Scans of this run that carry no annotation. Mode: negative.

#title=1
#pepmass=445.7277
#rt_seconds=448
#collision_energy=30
[110.9846, 2]
[167.0128, 2]
[185.0222, 4]
[260.2119, 2]
[276.2050, 2]
[277.2176, 47]
[277.3349, 1]
[278.2209, 100]
[278.3150, 4]
[278.3365, 2]
[278.7707, 1]

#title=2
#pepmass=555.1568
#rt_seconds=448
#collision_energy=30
[122.9756, 4]
[125.0242, 6]
[134.9756, 4]
[148.9912, 6]
[152.9857, 11]
[164.9862, 21]
[182.9974, 5]
[206.9969, 13]
[225.0075, 100]
[225.0986, 5]
[243.0184, 8]
[255.2325, 10]
[299.0446, 22]
[555.1576, 7]

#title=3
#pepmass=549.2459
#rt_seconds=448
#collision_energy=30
[152.9959, 25]
[245.0428, 100]
[253.2169, 42]
[432.1264, 9]
[481.2583, 10]

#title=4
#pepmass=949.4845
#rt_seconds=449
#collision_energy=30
[245.0409, 12]
[253.2168, 14]
[445.2393, 9]
[481.2584, 100]
[481.4085, 3]
[949.4846, 27]

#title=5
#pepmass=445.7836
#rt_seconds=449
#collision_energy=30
[110.9848, 1]
[167.0113, 2]
[168.0155, 1]
[185.0219, 3]
[234.2301, 2]
[260.2117, 1]
[276.2040, 1]
[277.2174, 24]
[278.2211, 100]
[278.3089, 2]
[278.3197, 1]
[278.3336, 3]

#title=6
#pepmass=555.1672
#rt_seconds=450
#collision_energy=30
[122.9751, 4]
[125.0240, 7]
[134.9753, 3]
[148.9911, 7]
[152.9856, 11]
[164.9861, 26]
[182.9973, 5]
[206.9975, 10]
[225.0075, 100]
[225.1037, 4]
[243.0181, 11]
[255.2327, 13]
[299.0446, 22]
[555.1658, 23]

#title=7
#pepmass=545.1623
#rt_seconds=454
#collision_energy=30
[100.9335, 25]
[152.9959, 18]
[154.9446, 13]
[163.8971, 15]
[164.9048, 98]
[164.9966, 12]
[167.0107, 35]
[177.9126, 16]
[178.8840, 98]
[178.9219, 35]
[193.9080, 100]
[194.9150, 53]
[210.9112, 38]
[248.9254, 13]
[249.9368, 21]
[250.9417, 47]
[266.9365, 31]
[267.9463, 14]
[277.2155, 14]
[377.1450, 13]
[509.1391, 12]
[545.1622, 23]

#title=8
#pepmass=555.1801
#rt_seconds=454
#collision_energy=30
[122.9750, 4]
[125.0241, 5]
[148.9905, 9]
[152.9861, 11]
[164.9860, 23]
[182.9969, 5]
[206.9966, 11]
[225.0074, 100]
[243.0179, 9]
[255.2328, 13]
[299.0447, 21]
[555.1794, 5]

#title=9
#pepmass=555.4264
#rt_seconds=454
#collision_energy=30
[122.9753, 4]
[125.0243, 7]
[134.9753, 5]
[148.9909, 6]
[152.9864, 11]
[164.9861, 27]
[182.9964, 4]
[206.9974, 11]
[225.0074, 100]
[243.0185, 12]
[255.2334, 15]
[299.0444, 25]
[555.4304, 18]

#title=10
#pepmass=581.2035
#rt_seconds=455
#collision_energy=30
[167.0116, 3]
[185.0242, 3]
[235.9196, 3]
[277.1492, 2]
[277.2179, 100]
[433.4097, 2]
[445.2379, 24]

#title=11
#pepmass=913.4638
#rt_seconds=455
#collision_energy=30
[185.0227, 4]
[277.2185, 46]
[445.2367, 100]
[913.4644, 36]

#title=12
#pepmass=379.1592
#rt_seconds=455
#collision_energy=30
[100.9336, 35]
[116.9281, 100]

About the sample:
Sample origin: Ipomoea batatas
Instrument: Shimadzu LCMS-9030
Preparation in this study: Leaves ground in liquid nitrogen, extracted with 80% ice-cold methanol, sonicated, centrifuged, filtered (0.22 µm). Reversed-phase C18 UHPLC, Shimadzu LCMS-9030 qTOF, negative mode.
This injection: strain: Bellevue; material: leaves; method: reversed-phase C18, negative mode, Shimadzu LCMS-9030 qTOF; extract: 80% methanol
Study: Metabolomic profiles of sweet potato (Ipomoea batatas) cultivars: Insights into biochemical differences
